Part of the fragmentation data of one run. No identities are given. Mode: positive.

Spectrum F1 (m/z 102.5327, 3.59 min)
mz,intensity
56.965,999
70.013,89
71.074,28
79.018,494
88.024,184

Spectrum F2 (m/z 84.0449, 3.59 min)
mz,intensity
56.050,223
57.071,7
67.055,6
84.045,999

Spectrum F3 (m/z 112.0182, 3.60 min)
mz,intensity
56.965,503
59.003,53
61.040,200
68.008,231
70.942,46
77.013,829
84.081,48
86.019,307
89.002,999
94.030,45
95.024,79
98.008,678

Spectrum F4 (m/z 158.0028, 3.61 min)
mz,intensity
56.965,41
60.987,20
78.998,231
97.008,618
106.992,603
112.076,30
120.024,46
125.003,999
130.008,74
148.018,83
158.003,30

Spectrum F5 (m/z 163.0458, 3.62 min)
mz,intensity
56.965,22
76.928,29
80.946,212
84.960,100
98.956,84
105.034,27
116.966,347
122.019,64
129.038,21
138.034,62
139.982,616
140.030,999
163.046,465

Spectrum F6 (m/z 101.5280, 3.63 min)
mz,intensity
56.965,999
70.013,194
79.018,547
88.023,161

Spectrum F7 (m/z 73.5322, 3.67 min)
mz,intensity
56.050,999
57.034,344
57.071,69
62.390,40
69.055,41
70.430,243
71.030,60
71.915,40

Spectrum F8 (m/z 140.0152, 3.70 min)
mz,intensity
56.965,276
74.097,999
80.945,67
114.089,84
116.965,194
116.972,79

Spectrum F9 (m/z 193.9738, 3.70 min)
mz,intensity
58.066,267
107.049,186
135.044,999

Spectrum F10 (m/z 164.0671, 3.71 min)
mz,intensity
56.965,61
81.945,64
82.014,155
84.960,51
100.025,999
105.070,25
116.966,30
117.966,65
118.035,271
120.033,32
120.102,29
123.015,22
123.040,173
139.982,22
140.030,63
140.982,157
141.025,434
141.050,23
164.070,57

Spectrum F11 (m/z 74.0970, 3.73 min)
mz,intensity
56.050,143
57.034,70
57.071,24
74.097,999

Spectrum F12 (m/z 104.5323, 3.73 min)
mz,intensity
58.066,117
60.081,71
60.958,999
72.009,94
81.015,477
86.097,35
90.020,230
97.008,82

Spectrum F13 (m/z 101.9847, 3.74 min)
mz,intensity
56.965,999
70.013,154
79.018,560
88.024,246

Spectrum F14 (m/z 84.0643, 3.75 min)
mz,intensity
55.055,27
56.050,999
57.071,31
67.055,33

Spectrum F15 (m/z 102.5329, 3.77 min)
mz,intensity
56.965,999
70.013,95
79.018,383
88.024,186

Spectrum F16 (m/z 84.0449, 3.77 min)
mz,intensity
56.050,232
57.071,6
60.958,5
67.055,15
84.045,999

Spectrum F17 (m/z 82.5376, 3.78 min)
mz,intensity
55.055,725
56.965,999
58.961,135
71.030,798
80.035,132

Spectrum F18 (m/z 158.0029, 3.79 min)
mz,intensity
56.965,38
78.998,232
97.008,673
106.992,632
112.076,24
112.112,31
120.024,60
125.002,999
130.008,84
148.018,87
158.003,35

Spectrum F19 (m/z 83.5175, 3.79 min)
mz,intensity
55.055,104
56.050,999
70.894,246
70.898,185
77.053,110

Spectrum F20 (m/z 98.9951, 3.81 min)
mz,intensity
56.965,999
71.050,154
81.070,70
87.005,141

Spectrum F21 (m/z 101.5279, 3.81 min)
mz,intensity
56.965,999
70.013,204
79.018,574
88.024,153

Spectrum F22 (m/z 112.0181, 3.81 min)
mz,intensity
56.050,66
56.965,476
61.040,251
68.008,559
77.013,999
84.081,90
86.019,268
89.002,911
89.932,49
98.007,776
100.030,61

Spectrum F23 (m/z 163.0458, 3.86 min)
mz,intensity
80.946,164
84.960,94
98.956,63
116.966,280
122.019,80
138.034,72
139.982,543
140.030,999
163.046,561

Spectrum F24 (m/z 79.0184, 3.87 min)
mz,intensity
56.966,218
61.011,70
61.700,56
63.998,591
67.511,79
71.273,110
72.561,49
73.116,72
79.022,999

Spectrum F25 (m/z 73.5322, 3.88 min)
mz,intensity
54.685,46
55.586,45
56.050,999
57.034,342
68.866,41
70.896,40

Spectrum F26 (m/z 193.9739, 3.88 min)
mz,intensity
58.066,257
107.049,172
135.044,999

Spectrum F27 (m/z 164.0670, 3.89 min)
mz,intensity
56.966,50
82.014,156
84.960,23
100.025,999
105.070,23
117.966,65
118.035,275
118.065,22
120.102,24
123.041,119
139.982,56
140.030,71
140.982,96
141.025,326
141.051,20
164.070,45

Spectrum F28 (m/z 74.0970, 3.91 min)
mz,intensity
56.050,144
57.034,54
57.071,24
74.097,999

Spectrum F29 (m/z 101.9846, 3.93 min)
mz,intensity
56.965,999
70.013,141
79.018,574
88.023,269

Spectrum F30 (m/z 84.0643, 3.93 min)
mz,intensity
56.050,999
57.070,27
67.055,28

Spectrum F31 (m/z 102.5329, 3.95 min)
mz,intensity
56.965,999
70.013,114
79.018,459
88.023,228

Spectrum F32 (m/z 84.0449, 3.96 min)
mz,intensity
55.055,5
56.050,232
84.045,999

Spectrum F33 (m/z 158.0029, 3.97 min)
mz,intensity
56.965,45
78.998,239
97.008,689
106.992,610
112.076,28
112.112,26
120.024,66
125.003,999
130.008,102
148.018,101
158.003,33

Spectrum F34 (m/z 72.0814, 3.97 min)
mz,intensity
53.039,13
55.019,32
55.055,412
57.058,105
72.081,999

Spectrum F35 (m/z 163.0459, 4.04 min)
mz,intensity
76.929,25
80.946,186
84.960,90
98.956,47
105.034,28
116.966,244
122.019,66
138.034,75
139.982,473
140.030,999
163.046,569

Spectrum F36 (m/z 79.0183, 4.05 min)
mz,intensity
56.966,67
61.011,120
63.998,586
71.270,98
79.022,999

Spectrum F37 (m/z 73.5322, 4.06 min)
mz,intensity
56.050,999
57.034,362
57.071,85
62.268,40
70.484,41

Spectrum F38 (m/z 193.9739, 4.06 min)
mz,intensity
58.066,263
107.049,194
135.044,999
152.947,20
170.958,24

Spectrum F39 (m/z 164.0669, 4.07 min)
mz,intensity
80.945,51
81.945,33
82.014,145
100.025,999
117.966,54
118.035,226
118.065,30
120.102,23
123.040,163
140.030,73
140.982,103
141.025,366
141.050,23
164.070,33

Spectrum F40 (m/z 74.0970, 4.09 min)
mz,intensity
56.050,139
57.034,55
57.071,23
74.097,999

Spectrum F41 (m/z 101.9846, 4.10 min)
mz,intensity
56.965,999
70.013,118
79.018,486
88.023,225

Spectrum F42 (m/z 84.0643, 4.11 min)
mz,intensity
55.055,21
56.050,999
67.055,26

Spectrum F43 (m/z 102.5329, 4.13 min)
mz,intensity
56.965,999
70.013,131
79.018,410
88.023,214

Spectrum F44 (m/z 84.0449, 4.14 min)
mz,intensity
55.055,8
56.050,226
57.071,6
69.058,6
84.045,999

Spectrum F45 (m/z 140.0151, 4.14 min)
mz,intensity
56.965,274
74.097,999
80.946,43
114.089,83
116.965,141
116.973,40

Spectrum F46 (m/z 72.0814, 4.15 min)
mz,intensity
53.039,12
55.019,24
55.055,368
56.050,12
57.058,103
72.081,999

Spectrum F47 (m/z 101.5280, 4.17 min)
mz,intensity
56.965,999
70.013,187
79.018,542
88.024,142

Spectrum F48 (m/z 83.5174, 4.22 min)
mz,intensity
56.050,999
70.967,322
70.970,183

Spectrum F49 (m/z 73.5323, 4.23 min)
mz,intensity
52.811,39
56.050,999
57.034,372
57.071,102
58.132,41
71.311,70
71.314,47

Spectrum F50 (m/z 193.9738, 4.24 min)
mz,intensity
58.066,254
107.049,174
135.044,999
138.055,27
176.070,21

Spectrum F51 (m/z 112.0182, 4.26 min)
mz,intensity
53.986,56
56.965,556
61.040,118
68.008,400
70.942,61
77.013,999
80.902,53
84.081,97
86.018,418
89.002,911
98.007,401
100.029,113
100.889,64

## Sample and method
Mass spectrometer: Q Exactive Plus
Sample: method: C18 reverse phase, positive mode, Q Exactive Plus; setting: city: Ladera Ranch; state: CA; material: backyard soil; extract: methanol/dichloromethane/ethyl acetate/acetonitrile 1:1:1:1
Study: Universtiy of Oklahoma USA soils 2019
